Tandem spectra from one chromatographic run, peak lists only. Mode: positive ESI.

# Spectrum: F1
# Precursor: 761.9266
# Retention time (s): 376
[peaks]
184.0733   100, 185.0763   43, 186.0771   30, 187.0803   4, 759.1262   5
END

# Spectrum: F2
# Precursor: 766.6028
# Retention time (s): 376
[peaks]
184.0727   62, 354.2650   4, 581.5345   26, 624.5045   23, 625.5095   100, 758.5588   41, 759.5723   5, 764.1115   6
END

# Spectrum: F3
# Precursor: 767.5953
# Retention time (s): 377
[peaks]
184.0729   24, 758.5676   100, 759.5714   70
END

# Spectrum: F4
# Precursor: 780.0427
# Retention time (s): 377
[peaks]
184.0727   53, 185.0762   6, 758.5660   100, 759.5697   100, 760.5726   25
END

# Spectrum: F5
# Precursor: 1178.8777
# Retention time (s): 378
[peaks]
184.0735   11, 758.5698   73, 759.5765   28, 782.5671   100, 783.5802   41, 808.6038   7
END

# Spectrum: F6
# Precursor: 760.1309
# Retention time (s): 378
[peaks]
125.0003   5, 184.0735   100, 185.0764   20
END

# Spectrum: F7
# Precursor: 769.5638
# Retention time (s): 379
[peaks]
184.0739   23, 502.3359   4, 575.4976   5, 579.5357   24, 580.5345   100, 597.4800   6, 721.4758   5, 752.5556   13, 758.5652   51, 758.6052   6
759.5732   16, 760.5700   6, 760.6060   5, 761.5870   14, 762.5776   6
END

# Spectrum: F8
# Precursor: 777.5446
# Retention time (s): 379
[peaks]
184.0724   2, 281.0546   1, 341.0283   1, 342.0115   2, 355.0634   3, 355.0726   3, 356.0677   3, 356.0820   1, 371.1019   2, 372.1103   7
390.1051   1, 430.0961   2, 446.1108   3, 478.2431   3, 478.3265   8, 490.3010   1, 502.3295   11, 504.1124   5, 575.4982   4, 664.2703   1
737.4681   2, 742.2205   2, 758.5533   4, 758.5836   1, 759.5626   2, 759.6082   2, 760.5731   2, 777.5427   100
END

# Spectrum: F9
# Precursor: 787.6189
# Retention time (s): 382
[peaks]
184.0727   100, 185.0762   37, 186.0775   26
END

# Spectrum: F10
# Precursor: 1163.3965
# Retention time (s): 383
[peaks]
184.0720   8, 758.5712   65, 759.5708   17, 783.5695   7, 784.5864   100, 785.5844   12, 808.5847   6, 808.6200   4, 809.5920   5, 809.6062   4
END

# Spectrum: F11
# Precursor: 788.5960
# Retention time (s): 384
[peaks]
124.9997   1, 184.0725   17, 185.0767   5, 186.0765   6, 187.0800   2, 758.5872   3, 784.5950   8, 785.5872   4, 786.5793   2, 788.5980   100
END

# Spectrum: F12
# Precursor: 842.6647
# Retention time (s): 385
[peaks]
184.0745   11, 784.5830   100, 842.6611   6
END

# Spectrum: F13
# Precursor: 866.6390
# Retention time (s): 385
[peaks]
184.0718   9, 808.5887   100, 866.6286   35
END

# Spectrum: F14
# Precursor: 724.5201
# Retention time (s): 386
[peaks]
337.2645   10, 337.2784   8, 343.3070   8, 388.2597   16, 583.5146   79, 724.5308   100
END

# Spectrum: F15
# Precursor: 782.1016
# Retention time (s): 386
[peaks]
146.9825   17, 184.0733   100, 579.5231   39, 722.4717   52, 760.5838   6
END

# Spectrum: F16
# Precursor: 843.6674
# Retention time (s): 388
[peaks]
184.0744   10, 784.5743   9, 785.5876   100
END

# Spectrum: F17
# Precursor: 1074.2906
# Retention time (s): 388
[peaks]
281.0572   10, 297.0816   4, 355.0563   11, 355.0795   18, 371.1019   68, 429.0864   5, 429.1014   8, 445.1187   23, 445.1494   12, 503.1003   9
519.1508   18, 623.4919   6, 784.5967   6, 806.5452   10, 807.5485   13, 1074.2896   100
END

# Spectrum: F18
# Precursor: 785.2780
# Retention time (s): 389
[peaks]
124.9997   4, 184.0739   100, 185.0766   8
END

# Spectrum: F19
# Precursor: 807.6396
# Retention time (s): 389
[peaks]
125.0009   6, 146.9848   6, 184.0735   100, 185.0783   5, 601.5160   10, 602.5084   17, 623.4959   13, 624.4993   48, 647.4747   5, 747.4733   5
748.4950   69, 771.5220   8, 784.5560   6, 784.5943   27, 785.5800   10, 785.6044   8, 786.5997   13, 804.9803   4
END

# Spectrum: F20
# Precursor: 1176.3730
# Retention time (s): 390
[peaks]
184.0731   9, 760.5829   5, 767.5754   5, 784.5890   100, 785.5843   16, 808.5934   4
END

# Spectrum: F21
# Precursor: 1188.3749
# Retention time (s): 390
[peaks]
184.0754   14, 747.4918   4, 766.5578   7, 766.5853   5, 772.5963   6, 773.6034   14, 784.5856   100, 785.5613   5, 785.5927   26, 786.5947   15
792.5754   6, 807.5721   15, 807.5950   7, 808.5813   54
END

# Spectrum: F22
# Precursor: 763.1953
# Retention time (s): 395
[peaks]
125.0005   5, 184.0727   100, 185.0758   19, 357.0672   6, 734.5665   47, 735.5059   10, 735.5761   64, 736.5739   32, 736.6127   4, 742.5349   4
742.5734   17, 753.5773   15, 753.6009   7, 756.5597   12, 763.1934   10
END

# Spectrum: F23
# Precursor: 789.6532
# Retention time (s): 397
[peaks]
184.0723   48, 502.3287   4, 606.4693   2, 606.4902   2, 647.5049   4, 730.4592   4, 730.4848   11, 731.4905   5, 731.5975   17, 731.6248   3
734.5331   6, 734.5809   4, 759.5750   3, 760.5850   23, 760.6090   5, 761.5756   3, 761.5989   3, 762.5840   3, 766.5729   7, 766.6062   4
768.5884   10, 768.6136   11, 769.5573   7, 769.5944   8, 771.6102   5, 782.5473   5, 784.5751   10, 789.6439   100
END

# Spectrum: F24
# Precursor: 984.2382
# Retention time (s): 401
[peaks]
221.0851   9, 267.0074   3, 281.0526   5, 341.0237   11, 355.0695   35, 371.1006   6, 371.1127   4, 400.9776   11, 415.0385   8, 429.0756   3
429.0909   13, 445.1205   3, 475.0041   12, 489.0543   27, 489.1007   4, 505.0810   4, 549.0203   5, 579.1105   19, 637.0687   5, 653.1205   6
711.0893   3, 949.1990   29, 984.2301   100
END

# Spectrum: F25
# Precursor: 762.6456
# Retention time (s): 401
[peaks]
184.0733   100, 185.0763   34, 186.0774   13, 760.1392   5
END

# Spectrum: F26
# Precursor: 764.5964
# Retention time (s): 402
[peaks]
184.0730   11, 185.0762   6, 186.0769   5, 187.0813   1, 579.5333   10, 579.5775   1, 760.5772   1, 761.5872   1, 762.1338   1, 762.6010   1
764.5931   100
END

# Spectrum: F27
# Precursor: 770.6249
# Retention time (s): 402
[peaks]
184.0732   96, 185.0757   10, 760.5841   52, 761.5856   100, 762.5886   66, 763.5944   15
END

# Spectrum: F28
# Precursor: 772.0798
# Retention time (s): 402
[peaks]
184.0726   100, 185.0747   15, 504.3423   9, 599.4998   10, 723.4907   13, 760.5859   57, 761.5846   22, 761.6108   7, 769.1382   9
END

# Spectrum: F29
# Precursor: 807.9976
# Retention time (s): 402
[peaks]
184.0730   93, 185.0748   14, 760.5849   69, 761.5864   100, 762.5988   83, 763.5766   13, 763.6086   10, 787.5958   7, 798.5940   9
END

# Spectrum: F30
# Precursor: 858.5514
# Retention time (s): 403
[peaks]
184.0721   2, 478.3352   5, 504.3563   2, 577.5240   5, 602.3161   5, 674.5256   2, 675.5093   3, 798.5193   11, 799.5030   4, 799.5275   1
810.6198   4, 858.5504   100
END

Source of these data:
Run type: pooled QC
Data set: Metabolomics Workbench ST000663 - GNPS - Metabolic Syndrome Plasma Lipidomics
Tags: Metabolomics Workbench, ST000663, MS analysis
